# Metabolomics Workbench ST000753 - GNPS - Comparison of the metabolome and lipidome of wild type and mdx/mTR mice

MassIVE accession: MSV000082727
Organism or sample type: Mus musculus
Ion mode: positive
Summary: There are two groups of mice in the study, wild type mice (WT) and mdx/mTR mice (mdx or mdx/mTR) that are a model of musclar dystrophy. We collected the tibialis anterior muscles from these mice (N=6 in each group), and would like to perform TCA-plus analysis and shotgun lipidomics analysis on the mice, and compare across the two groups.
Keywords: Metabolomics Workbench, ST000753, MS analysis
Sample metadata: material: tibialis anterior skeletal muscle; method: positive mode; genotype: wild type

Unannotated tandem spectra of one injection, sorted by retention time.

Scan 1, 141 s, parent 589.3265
	589.326 / 100
	59.063 / 11
	311.253 / 6
	459.304 / 2
	531.271 / 2
	587.555 / 1
	571.357 / 1

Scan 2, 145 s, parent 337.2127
	59.063 / 100
	337.216 / 83
	279.091 / 5

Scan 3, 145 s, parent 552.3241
	496.335 / 100
	184.071 / 40
	88.114 / 23
	235.154 / 20
	534.524 / 19
	476.225 / 18
	535.283 / 15
	534.327 / 13
	535.315 / 8
	511.198 / 8
	478.336 / 6
	119.087 / 5
	185.074 / 5
	104.108 / 5
	476.247 / 4
	116.061 / 3
	186.075 / 2
	149.028 / 2
	492.210 / 2

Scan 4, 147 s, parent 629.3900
	629.389 / 100
	219.174 / 76
	547.353 / 16
	612.477 / 7
	416.257 / 4
	415.252 / 3
	488.279 / 3
	612.374 / 3
	301.137 / 2
	466.238 / 2
	546.354 / 2
	611.489 / 2
	487.294 / 2
	552.347 / 2
	133.089 / 2
	465.228 / 2

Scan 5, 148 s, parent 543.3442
	543.341 / 100
	483.190 / 9
	104.107 / 9
	526.419 / 8
	506.357 / 7
	329.203 / 5
	506.320 / 5
	341.299 / 4
	328.206 / 4
	59.062 / 3
	459.215 / 3
	513.792 / 3
	541.605 / 2
	513.822 / 2
	485.203 / 2
	133.086 / 2
	129.104 / 2
	373.196 / 2
	329.182 / 1
	89.061 / 1
	134.086 / 1
	219.174 / 1

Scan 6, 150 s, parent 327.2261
	327.226 / 100
	98.984 / 2
	251.002 / 1
	152.060 / 1
	310.230 / 1
	174.993 / 1
	309.246 / 1
	251.057 / 1
	310.280 / 1
	309.277 / 1
	62.064 / 1
	215.028 / 1
	309.291 / 1

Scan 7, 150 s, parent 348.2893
	348.286 / 100
	313.272 / 57
	331.287 / 34
	239.236 / 13
	235.143 / 4
	257.246 / 4
	220.125 / 3
	304.304 / 3
	109.102 / 3
	295.179 / 2
	331.145 / 2
	299.257 / 2
	221.219 / 2
	95.087 / 2
	331.004 / 2
	85.102 / 2
	57.074 / 2
	71.085 / 1
	295.161 / 1

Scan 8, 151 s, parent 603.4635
	603.463 / 100
	321.209 / 73
	542.223 / 5
	543.271 / 4
	542.240 / 4
	586.344 / 2
	59.065 / 2
	341.305 / 2
	550.446 / 2
	101.105 / 2

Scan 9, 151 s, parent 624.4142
	504.314 / 100
	59.062 / 72
	526.283 / 35
	461.281 / 31
	588.350 / 28
	520.238 / 27
	197.078 / 19
	526.302 / 18
	504.288 / 15
	606.360 / 14
	562.314 / 14
	185.076 / 12
	265.172 / 9
	465.230 / 8
	88.115 / 7
	520.270 / 7
	184.071 / 7
	436.301 / 6
	562.328 / 5

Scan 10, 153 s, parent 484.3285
	484.326 / 100
	343.310 / 33
	466.323 / 19
	341.305 / 7
	342.309 / 5
	312.313 / 2
	423.283 / 2
	449.401 / 1
	435.344 / 1
	467.378 / 1
	423.266 / 1
	464.298 / 1
	431.342 / 1
	417.335 / 1
	155.010 / 1
	311.317 / 1
	310.303 / 1

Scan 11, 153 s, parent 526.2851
	526.285 / 100
	465.234 / 38
	184.072 / 20
	508.363 / 13
	185.078 / 7
	186.080 / 7
	104.107 / 6
	167.980 / 3
	524.602 / 3
	524.707 / 3
	385.260 / 2
	385.280 / 2
	466.229 / 2
	507.360 / 1

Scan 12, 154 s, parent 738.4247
	738.416 / 100
	637.302 / 21
	102.129 / 16
	581.242 / 6
	101.108 / 2
	102.092 / 2
	525.187 / 1
	659.291 / 1
	688.430 / 1

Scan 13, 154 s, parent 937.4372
	937.439 / 100
	659.285 / 89
	301.140 / 35

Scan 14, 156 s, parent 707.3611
	707.360 / 100
	71.062 / 15
	637.304 / 3
	690.402 / 2
	656.780 / 2
	647.290 / 1
	184.074 / 1
	647.395 / 1
	677.268 / 1
	377.116 / 1
	429.223 / 1
	659.294 / 1
	647.332 / 1
	645.483 / 1
	261.049 / 1
	647.420 / 1
	377.138 / 1

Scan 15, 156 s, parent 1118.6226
	1118.619 / 100
	482.319 / 79
	464.312 / 10
	341.303 / 8
	974.918 / 5

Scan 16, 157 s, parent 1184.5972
	531.272 / 100
	1184.594 / 60
	548.299 / 16
	637.304 / 5
	397.200 / 5
	411.179 / 3
	654.328 / 2

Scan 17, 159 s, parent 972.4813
	637.304 / 100
	654.331 / 37
	972.479 / 32
	581.241 / 13
	638.309 / 4

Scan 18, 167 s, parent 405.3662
	59.063 / 100
	341.319 / 29
	323.225 / 21
	295.193 / 18
	387.323 / 17
	364.179 / 11
	388.192 / 10
	387.196 / 9
	370.292 / 8
	356.283 / 7
	241.969 / 7
	238.922 / 7
	279.212 / 7
	387.031 / 6
	345.008 / 6
	345.074 / 6
	322.215 / 6
	137.095 / 6
	301.138 / 5

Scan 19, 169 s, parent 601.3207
	601.326 / 100
	71.062 / 23
	541.255 / 7
	416.257 / 6
	415.268 / 6
	59.063 / 3
	540.216 / 3
	89.060 / 2
	341.309 / 2
	541.315 / 2
	584.430 / 2
	584.504 / 2
	592.924 / 1
	584.462 / 1
	539.099 / 1
	301.132 / 1
	243.152 / 1
	177.125 / 1
	133.087 / 1
	101.107 / 1
	584.327 / 1
	560.194 / 1

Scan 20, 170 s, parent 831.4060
	553.254 / 100
	831.416 / 20
	301.141 / 4
	184.075 / 2

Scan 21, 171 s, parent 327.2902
	327.286 / 100
	98.984 / 72
	174.993 / 66
	215.027 / 53
	152.063 / 52
	250.999 / 51
	153.070 / 31
	228.095 / 27
	295.266 / 27
	233.038 / 23
	168.056 / 20
	59.062 / 20
	251.015 / 17
	292.138 / 15
	310.229 / 13
	251.053 / 12
	133.099 / 10
	309.282 / 8
	310.204 / 8
	151.048 / 8
	251.039 / 7
	269.185 / 7

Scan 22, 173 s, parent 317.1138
	317.115 / 100
	256.970 / 12
	300.256 / 9
	256.954 / 4
	103.087 / 2
	102.093 / 2
	88.115 / 2
	59.062 / 1
	275.152 / 1
	98.975 / 1
	196.942 / 1
	152.078 / 1

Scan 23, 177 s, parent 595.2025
	595.201 / 100
	317.117 / 43
	59.064 / 21
	535.211 / 13
	535.189 / 7
	535.328 / 5
	516.860 / 5
	510.286 / 5
	256.971 / 5
	316.194 / 5
	535.279 / 4
	535.126 / 4
	577.425 / 3
	536.942 / 3
	488.048 / 3
	461.160 / 3
	449.305 / 3
	535.088 / 3
	393.296 / 3
	586.432 / 2
	576.887 / 2
	510.323 / 2

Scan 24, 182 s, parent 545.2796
	435.168 / 100
	545.279 / 45
	229.002 / 23
	183.040 / 11
	379.106 / 8
	165.030 / 3

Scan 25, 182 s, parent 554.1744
	371.099 / 100
	355.070 / 52
	554.174 / 23
	223.061 / 19
	281.051 / 16
	266.999 / 12
	537.154 / 9
	207.033 / 7
	297.081 / 5
	420.182 / 4
	519.139 / 3

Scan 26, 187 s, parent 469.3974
	452.375 / 100
	59.063 / 92
	308.257 / 71
	367.283 / 63
	434.384 / 62
	409.311 / 50
	419.330 / 41
	409.196 / 40
	368.277 / 40
	368.295 / 37
	307.250 / 36
	284.176 / 30
	451.338 / 29
	449.281 / 29
	409.279 / 28
	88.114 / 26
	433.394 / 25
	283.178 / 23
	191.156 / 21
	452.343 / 21
	428.341 / 20
	133.086 / 19

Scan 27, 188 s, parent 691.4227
	413.265 / 100
	691.420 / 64
	301.141 / 28
	631.484 / 3

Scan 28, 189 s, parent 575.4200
	575.415 / 100
	387.302 / 16
	280.163 / 13
	279.159 / 13
	517.367 / 7
	149.022 / 7
	59.063 / 7
	499.362 / 6
	205.086 / 5
	206.090 / 3
	150.026 / 3
	310.273 / 1
	297.181 / 1
	516.336 / 1
	558.355 / 1
	149.071 / 1
	370.333 / 1
	296.183 / 1

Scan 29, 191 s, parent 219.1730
	219.175 / 100
	203.144 / 32
	98.978 / 21
	158.993 / 12
	188.122 / 8
	159.031 / 6
	105.074 / 4
	175.148 / 3
	133.098 / 3
	67.056 / 3
	161.099 / 3
	119.086 / 2
	135.078 / 2
	201.055 / 2
	157.102 / 2
	147.122 / 2
	129.070 / 2
	128.062 / 2
	54.989 / 2
	121.100 / 2
	146.096 / 1
	119.082 / 1

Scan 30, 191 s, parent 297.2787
	149.023 / 100
	150.026 / 93
	280.161 / 45
	206.090 / 26
	205.081 / 7
	279.266 / 6
	261.255 / 4
	279.280 / 3
	121.026 / 3
	237.212 / 3
